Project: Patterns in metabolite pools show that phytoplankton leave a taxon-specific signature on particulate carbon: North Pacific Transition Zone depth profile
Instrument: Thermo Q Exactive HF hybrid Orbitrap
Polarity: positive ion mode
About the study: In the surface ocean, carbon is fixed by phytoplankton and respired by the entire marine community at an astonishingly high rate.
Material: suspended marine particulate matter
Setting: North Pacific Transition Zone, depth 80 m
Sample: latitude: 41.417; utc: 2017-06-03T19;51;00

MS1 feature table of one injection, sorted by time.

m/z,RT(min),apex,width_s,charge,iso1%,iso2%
221.897,3.31,1.3e5,43,-,-,-
207.124,3.31,1.3e5,474,-,-,-
130.967,3.31,1.3e5,52,-,-,-
354.940,3.31,1.2e5,63,-,-,-
167.007,3.31,9.5e4,50,-,-,-
234.912,3.31,8.4e4,19,-,-,-
132.965,3.31,6.5e4,68,-,-,-
339.920,3.31,5.9e4,66,-,-,-
196.885,3.31,5.3e4,15,-,-,-
281.821,3.31,4.6e4,8,-,-,-
255.939,3.31,3.9e4,13,-,-,-
547.815,3.31,3.8e4,8,-,-,-
531.801,3.31,3.7e4,9,-,-,-
71.061,3.31,3.4e4,34,-,-,-
446.277,3.31,3.2e4,7,-,-,-
193.134,3.33,1.8e5,358,-,-,-
413.778,3.33,1.5e5,10,-,-,-
153.102,3.33,8.6e4,117,-,-,-
400.973,3.33,5.1e4,45,-,-,-
249.185,3.33,4.5e4,31,-,-,-
310.830,3.33,4.0e4,12,-,-,-
115.095,3.33,3.6e4,7,-,-,-
192.888,3.34,2.2e5,17,-,-,-
458.883,3.34,1.2e5,23,-,-,-
415.776,3.34,1.1e5,10,-,-,-
328.842,3.34,9.7e4,10,-,-,-
411.780,3.34,7.6e4,8,-,-,-
236.910,3.34,7.1e4,15,-,-,-
277.935,3.34,5.1e4,17,-,-,-
253.941,3.34,4.4e4,9,-,-,-
218.129,3.34,4.1e4,184,-,-,-
317.042,3.34,3.7e4,10,-,-,-
192.138,3.34,3.5e4,25,-,-,-
119.086,3.34,3.5e4,24,-,-,-
194.886,3.36,2.0e5,16,-,-,-
277.890,3.36,9.2e4,48,-,-,-
195.123,3.36,6.5e4,39,-,-,-
533.800,3.36,5.2e4,13,-,-,-
314.908,3.36,4.9e4,28,-,-,-
283.165,3.36,4.3e4,166,-,-,-
284.197,3.36,4.1e4,39,-,-,-
234.134,3.36,3.6e4,14,-,-,-
276.093,3.36,3.2e4,10,-,-,-
90.055,3.36,3.1e4,15,-,-,-
219.899,3.37,1.3e5,19,-,-,-
456.885,3.37,1.2e5,23,-,-,-
279.889,3.37,1.1e5,59,-,-,-
145.979,3.37,9.6e4,52,-,-,-
126.078,3.37,9.4e4,61,-,-,-
446.865,3.37,9.0e4,22,-,-,-
238.914,3.37,8.0e4,15,-,-,-
312.909,3.37,7.8e4,49,-,-,-
225.123,3.37,4.8e4,125,-,-,-
100.059,3.37,4.7e4,15,-,-,-
275.937,3.37,4.7e4,26,-,-,-
284.295,3.37,4.6e4,162,-,-,-
206.129,3.37,3.5e4,39,-,-,-
272.150,3.37,3.4e4,19,-,-,-
399.394,3.37,3.4e4,87,-,-,-
249.123,3.37,3.2e4,11,-,-,-
165.008,3.39,2.1e5,66,-,-,-
210.087,3.39,1.0e5,317,-,-,-
405.200,3.39,8.9e4,101,-,-,-
187.004,3.39,8.0e4,46,-,-,-
297.160,3.39,6.7e4,256,-,-,-
315.043,3.39,6.6e4,36,-,-,-
398.994,3.39,4.8e4,27,-,-,-
189.002,3.39,4.4e4,15,-,-,-
193.144,3.39,4.4e4,125,-,-,-
219.124,3.39,4.2e4,189,-,-,-
242.158,3.39,3.6e4,15,-,-,-
281.888,3.39,3.5e4,12,-,-,-
173.128,3.39,3.4e4,25,-,-,-
120.081,3.39,3.3e4,6,-,-,-
110.080,3.39,3.1e4,15,-,-,-
124.041,3.40,1.1e5,101,-,-,-
161.096,3.40,4.5e4,39,-,-,-
256.263,3.40,4.4e4,178,-,-,-
147.977,3.40,4.0e4,52,-,-,-
150.077,3.40,3.6e4,13,-,-,-
288.144,3.42,4.2e4,18,-,-,-
179.126,3.42,3.3e4,17,-,-,-
445.274,3.43,1.1e5,268,-,-,-
406.222,3.43,3.8e4,84,-,-,-
220.133,3.43,3.2e4,14,-,-,-
137.096,3.45,3.2e4,15,-,-,-
165.139,3.46,3.4e4,113,-,-,-
432.238,3.46,3.4e4,17,-,-,-
365.207,3.48,2.0e5,262,-,-,-
272.970,3.48,9.5e4,87,-,-,-
339.622,3.48,5.8e4,68,-,-,-
435.167,3.49,4.3e4,34,-,-,-
277.088,3.49,3.6e4,102,-,-,-
298.274,3.49,3.4e4,22,-,-,-
176.093,3.49,3.3e4,96,-,-,-
214.127,3.53,3.5e4,30,-,-,-
106.053,3.53,3.5e4,72,-,-,-
123.081,3.54,4.1e4,7,-,-,-
226.108,3.54,4.0e4,73,-,-,-
329.125,3.54,3.9e4,44,-,-,-
299.160,3.54,3.8e4,113,-,-,-
172.097,3.54,3.4e4,55,-,-,-
280.263,3.56,1.1e5,260,-,-,-
251.985,3.56,4.8e4,187,-,-,-
323.175,3.56,4.0e4,12,-,-,-
252.109,3.57,1.7e5,20,-,-,-
93.045,3.57,1.2e5,34,-,-,-
136.062,3.57,8.9e4,22,-,-,-
126.055,3.57,3.5e4,135,-,-,-
189.095,3.59,5.2e4,8,-,-,-
174.103,3.59,4.4e4,147,-,-,-
116.071,3.60,1.2e5,25,-,-,-
174.106,3.60,3.9e4,6,-,-,-
122.547,3.60,3.5e4,28,-,-,-
125.079,3.62,1.8e5,9,-,-,-
173.100,3.62,1.2e5,10,-,-,-
97.084,3.62,9.2e4,9,-,-,-
170.078,3.62,6.6e4,9,-,-,-
172.081,3.62,3.3e4,5,-,-,-
170.100,3.63,2.5e5,14,-,-,-
209.128,3.63,3.1e4,14,-,-,-
211.300,3.66,3.1e4,35,-,-,-
153.091,3.68,3.2e4,9,-,-,-
539.712,3.69,6.5e4,55,-,-,-
169.133,3.69,3.1e4,14,-,-,-
304.175,3.72,3.2e4,37,-,-,-
127.061,3.74,9.7e4,142,-,-,-
230.248,3.74,6.4e4,9,-,-,-
316.285,3.74,4.6e4,57,-,-,-
124.039,3.75,1.0e5,39,-,-,-
244.263,3.75,5.5e4,64,-,-,-
140.071,3.75,3.2e4,25,-,-,-
435.167,3.77,3.2e4,7,-,-,-
339.345,3.78,1.1e5,419,-,-,-
194.123,3.78,6.1e4,5,-,-,-
191.129,3.78,3.7e4,42,-,-,-
179.126,3.78,3.6e4,23,-,-,-
297.290,3.78,3.5e4,6,-,-,-
164.101,3.80,1.2e5,7,-,-,-
164.118,3.80,5.0e4,125,-,-,-
108.056,3.80,3.6e4,153,-,-,-
152.107,3.80,3.6e4,28,-,-,-
328.202,3.80,3.2e4,37,-,-,-
308.197,3.80,3.1e4,27,-,-,-
262.144,3.81,3.1e4,24,-,-,-
230.118,3.83,3.2e4,43,-,-,-
112.062,3.83,3.1e4,15,-,-,-
257.164,3.85,7.6e4,79,-,-,-
434.669,3.85,5.0e4,18,-,-,-
121.072,3.89,3.5e4,23,-,-,-
311.020,3.91,6.0e4,216,-,-,-
362.067,3.91,3.6e4,19,-,-,-
213.094,3.92,1.2e5,15,-,-,-
172.091,3.92,1.2e5,11,-,-,-
150.077,3.92,5.0e4,25,-,-,-
147.984,3.92,3.4e4,10,-,-,-
206.067,3.92,3.4e4,15,-,-,-
157.170,3.94,1.1e5,105,-,-,-
117.102,3.94,3.7e4,27,-,-,-
209.129,3.94,3.5e4,45,-,-,-
100.051,3.94,3.2e4,45,-,-,-
296.160,3.95,6.9e4,18,-,-,-
242.284,3.95,3.9e4,53,-,-,-
421.233,4.03,3.2e4,17,-,-,-
276.196,4.06,2.5e5,559,-,-,-
153.066,4.06,5.3e4,222,-,-,-
258.170,4.06,4.1e4,13,-,-,-
187.097,4.08,4.3e4,43,-,-,-
167.101,4.08,3.4e4,43,-,-,-
238.118,4.08,3.2e4,34,-,-,-
140.071,4.08,3.1e4,12,-,-,-
214.127,4.09,4.0e4,65,-,-,-
128.107,4.14,4.3e4,246,-,-,-
186.222,4.14,3.3e4,32,-,-,-
122.060,4.15,3.7e4,117,-,-,-
115.095,4.15,3.6e4,39,-,-,-
115.087,4.17,2.5e5,10,-,-,-
165.077,4.17,4.1e4,157,-,-,-
420.332,4.17,3.3e4,21,-,-,-
127.033,4.20,5.1e4,48,-,-,-
297.181,4.20,4.8e4,23,-,-,-
323.175,4.20,3.4e4,62,-,-,-
272.150,4.20,3.3e4,5,-,-,-
318.170,4.20,3.2e4,22,-,-,-
120.102,4.21,1.1e5,8,-,-,-
397.912,4.21,8.7e4,81,-,-,-
110.080,4.21,3.4e4,28,-,-,-
151.035,4.21,3.2e4,54,-,-,-
177.102,4.21,3.2e4,74,-,-,-
85.040,4.23,9.8e4,15,-,-,-
285.030,4.23,9.4e4,303,-,-,-
173.128,4.23,3.5e4,57,-,-,-
147.092,4.23,3.2e4,25,-,-,-
190.957,4.24,1.9e5,174,-,-,-
154.053,4.24,9.8e4,16,-,-,-
123.080,4.26,3.1e4,14,-,-,-
112.059,4.26,3.1e4,79,-,-,-
244.191,4.27,3.2e4,40,-,-,-
276.093,4.29,3.3e4,28,-,-,-
149.107,4.29,3.1e4,10,-,-,-
93.045,4.30,3.9e4,9,-,-,-
329.125,4.32,3.6e4,18,-,-,-
115.557,4.34,3.9e4,7,-,-,-
206.129,4.34,3.7e4,64,-,-,-
264.159,4.35,3.5e4,30,-,-,-
421.233,4.35,3.3e4,19,-,-,-
342.218,4.35,3.3e4,9,-,-,-
399.911,4.37,8.2e4,76,-,-,-
180.088,4.37,4.6e4,19,-,-,-
384.156,4.37,3.9e4,22,-,-,-
215.068,4.37,3.4e4,17,-,-,-
243.134,4.37,3.1e4,17,-,-,-
308.197,4.38,3.5e4,47,-,-,-
121.076,4.38,3.3e4,56,-,-,-
112.062,4.40,3.6e4,6,-,-,-
238.119,4.43,3.2e4,22,-,-,-
169.108,4.43,3.1e4,40,-,-,-
145.076,4.46,5.7e4,431,-,-,-
161.096,4.46,3.7e4,93,-,-,-
289.122,4.46,3.6e4,40,-,-,-
272.092,4.46,3.5e4,19,-,-,-
240.123,4.47,3.4e4,10,-,-,-
484.177,4.49,1.8e5,24,1,21,-
480.195,4.49,3.4e4,17,-,-,-
105.034,4.50,3.3e4,9,-,-,-
123.080,4.52,3.1e4,19,-,-,-
479.192,4.55,1.5e5,23,-,-,-
177.033,4.55,5.9e4,13,-,-,-
279.019,4.55,3.7e4,79,-,-,-
141.047,4.57,1.3e5,23,-,-,-
143.067,4.57,4.3e4,96,-,-,-
184.108,4.57,3.9e4,59,-,-,-
492.324,4.57,3.3e4,28,-,-,-
209.103,4.57,3.2e4,24,-,-,-
220.133,4.58,3.6e4,37,-,-,-
156.138,4.58,3.2e4,33,-,-,-
241.004,4.60,3.5e4,113,-,-,-
169.108,4.61,3.6e4,46,-,-,-
188.958,4.63,2.0e5,173,-,-,-
226.108,4.63,4.1e4,44,-,-,-
85.051,4.63,4.0e4,27,-,-,-
117.102,4.63,3.6e4,19,-,-,-
188.118,4.63,3.3e4,11,-,-,-
301.176,4.64,5.8e4,265,-,-,-
187.097,4.64,3.7e4,79,-,-,-
278.248,4.64,3.2e4,19,-,-,-
208.108,4.66,4.3e4,180,-,-,-
242.158,4.66,3.2e4,78,-,-,-
259.255,4.70,4.0e4,92,-,-,-
203.129,4.72,3.5e4,29,-,-,-
121.072,4.72,3.2e4,84,-,-,-
115.095,4.72,3.1e4,53,-,-,-
230.103,4.73,3.3e4,83,-,-,-
540.213,4.73,3.1e4,21,-,-,-
122.547,4.75,3.3e4,26,-,-,-
347.150,4.78,8.7e4,16,-,-,-
137.059,4.78,6.4e4,17,-,-,-
386.042,4.78,5.0e4,16,-,-,-
177.077,4.78,3.8e4,87,-,-,-
173.128,4.78,3.4e4,42,-,-,-
194.104,4.78,3.3e4,21,-,-,-
211.300,4.79,3.1e4,20,-,-,-
415.211,4.83,3.3e4,8,-,-,-
328.202,4.84,3.2e4,60,-,-,-
284.197,4.87,4.2e4,152,-,-,-
137.107,4.89,5.7e4,431,-,-,-
198.080,4.89,4.8e4,15,-,-,-
414.260,4.89,3.9e4,84,-,-,-
164.107,4.89,3.1e4,44,-,-,-
373.093,4.90,2.5e5,196,-,-,-
166.117,4.90,3.5e4,124,-,-,-
420.332,4.92,3.5e4,26,-,-,-
225.123,4.92,3.4e4,49,-,-,-
132.077,4.92,3.2e4,13,-,-,-
222.124,4.92,3.2e4,30,-,-,-
313.044,4.93,6.7e4,172,-,-,-
201.113,4.95,3.4e4,23,-,-,-
374.229,4.95,3.2e4,5,-,-,-
243.134,4.96,3.3e4,8,-,-,-
336.147,4.96,3.1e4,39,-,-,-
300.192,4.98,1.4e5,246,-,-,-
406.222,4.98,3.7e4,84,-,-,-
112.059,4.98,3.4e4,23,-,-,-
174.112,4.98,3.4e4,28,-,-,-
314.179,4.98,3.2e4,20,-,-,-
192.113,4.99,6.0e4,438,-,-,-
209.052,5.02,4.7e4,13,-,-,-
319.055,5.06,3.7e4,10,-,-,-
397.233,5.06,3.7e4,6,-,-,-
338.086,5.06,3.6e4,8,-,-,-
530.143,5.07,3.3e4,9,-,-,-
242.284,5.07,3.3e4,71,-,-,-
124.041,5.09,8.8e4,13,-,-,-
220.119,5.12,3.1e4,62,-,-,-
213.094,5.15,1.2e5,25,-,-,-
397.912,5.15,8.8e4,27,-,-,-
214.127,5.16,3.4e4,9,-,-,-
190.957,5.18,2.1e5,35,-,-,-
313.996,5.18,5.3e4,54,-,-,-
276.093,5.18,3.3e4,18,-,-,-
122.547,5.18,3.2e4,15,-,-,-
399.911,5.19,8.0e4,27,-,-,-
106.053,5.19,3.3e4,48,-,-,-
245.150,5.19,3.2e4,35,-,-,-
212.895,5.21,3.4e4,5,-,-,-
211.300,5.21,3.4e4,10,-,-,-
183.102,5.21,3.2e4,11,-,-,-
329.125,5.22,3.7e4,16,-,-,-
203.129,5.24,3.2e4,24,-,-,-
134.090,5.30,1.5e5,19,-,-,-
124.041,5.30,1.0e5,18,-,-,-
180.096,5.30,8.5e4,25,-,-,-
220.133,5.30,3.3e4,21,-,-,-
221.095,5.32,1.2e5,17,-,-,-
133.084,5.32,8.6e4,25,-,-,-
434.669,5.32,5.3e4,20,-,-,-
114.055,5.32,4.5e4,127,-,-,-
279.019,5.32,3.6e4,45,-,-,-
421.233,5.32,3.6e4,5,-,-,-
117.102,5.32,3.2e4,31,-,-,-
135.097,5.33,1.0e5,27,-,-,-
423.120,5.33,3.7e4,10,-,-,-
362.067,5.33,3.3e4,76,-,-,-
259.255,5.33,3.1e4,16,-,-,-
93.045,5.35,3.5e4,61,-,-,-
185.165,5.38,4.3e4,24,-,-,-
166.046,5.38,3.9e4,104,-,-,-
188.958,5.39,2.0e5,37,-,-,-
182.109,5.39,8.0e4,25,-,-,-
365.141,5.41,4.3e4,11,-,-,-
156.138,5.42,4.1e4,8,-,-,-
111.075,5.42,4.0e4,24,-,-,-
154.061,5.42,3.8e4,119,-,-,-
329.623,5.42,3.2e4,14,-,-,-
539.712,5.44,4.9e4,32,-,-,-
104.107,5.44,4.2e4,15,-,-,-
139.052,5.45,9.7e4,7,-,-,-
336.181,5.45,8.7e4,408,-,-,-
182.129,5.45,4.9e4,137,-,-,-
153.139,5.45,4.7e4,176,-,-,-
110.080,5.45,4.3e4,30,-,-,-
165.139,5.45,3.5e4,8,-,-,-
211.108,5.45,3.4e4,66,-,-,-
176.093,5.45,3.4e4,14,-,-,-
214.127,5.45,3.3e4,10,-,-,-
240.123,5.45,3.2e4,55,-,-,-
161.082,5.45,3.1e4,25,-,-,-
197.122,5.47,6.2e4,20,-,-,-
288.144,5.47,4.8e4,107,-,-,-
121.084,5.47,4.3e4,16,-,-,-
149.060,5.48,4.1e4,150,-,-,-
100.059,5.48,4.1e4,105,-,-,-
164.093,5.48,4.1e4,9,-,-,-
131.162,5.48,4.1e4,115,-,-,-
133.076,5.48,4.0e4,110,-,-,-
445.666,5.48,3.9e4,8,-,-,-
420.332,5.48,3.3e4,6,-,-,-
277.088,5.48,3.3e4,5,-,-,-
261.160,5.50,5.2e4,244,-,-,-
170.092,5.50,4.8e4,132,-,-,-
166.050,5.50,3.4e4,6,-,-,-
313.176,5.51,1.9e5,432,-,-,-
213.094,5.51,1.3e5,33,-,-,-
196.116,5.51,6.9e4,22,-,-,-
240.171,5.51,4.1e4,14,-,-,-
71.061,5.51,3.6e4,107,-,-,-
90.055,5.51,3.2e4,5,-,-,-
187.004,5.53,9.8e4,59,-,-,-
158.154,5.53,5.2e4,270,-,-,-
280.121,5.53,5.1e4,151,-,-,-
227.505,5.53,4.1e4,19,-,-,-
199.181,5.54,7.9e4,35,-,-,-
119.061,5.54,7.1e4,20,-,-,-
400.973,5.54,6.9e4,22,-,-,-
195.124,5.54,6.4e4,163,-,-,-
313.143,5.54,6.2e4,132,-,-,-
103.055,5.54,5.4e4,20,-,-,-
249.185,5.54,4.2e4,126,-,-,-
177.102,5.54,3.4e4,7,-,-,-
95.024,5.56,2.0e5,641,-,-,-
198.112,5.56,1.5e5,150,-,-,-
281.888,5.56,4.9e4,76,-,-,-
187.999,5.56,4.7e4,7,-,-,-
366.823,5.56,3.6e4,15,-,-,-
139.052,5.57,1.3e5,11,-,-,-
140.059,5.59,1.3e5,20,-,-,-
200.049,5.59,7.2e4,51,-,-,-
189.002,5.59,5.0e4,61,-,-,-
353.353,5.59,4.0e4,122,-,-,-
149.013,5.59,4.0e4,9,-,-,-
209.129,5.59,3.9e4,11,-,-,-
368.822,5.60,8.0e4,18,-,-,-
206.129,5.60,3.8e4,41,-,-,-
154.086,5.60,3.5e4,127,-,-,-
196.085,5.60,3.4e4,14,-,-,-
167.007,5.62,1.9e5,22,-,-,-
315.043,5.62,1.6e5,16,-,-,-
236.910,5.62,1.6e5,16,-,-,-
279.890,5.62,1.5e5,71,-,-,-
128.131,5.62,1.4e5,25,-,-,-
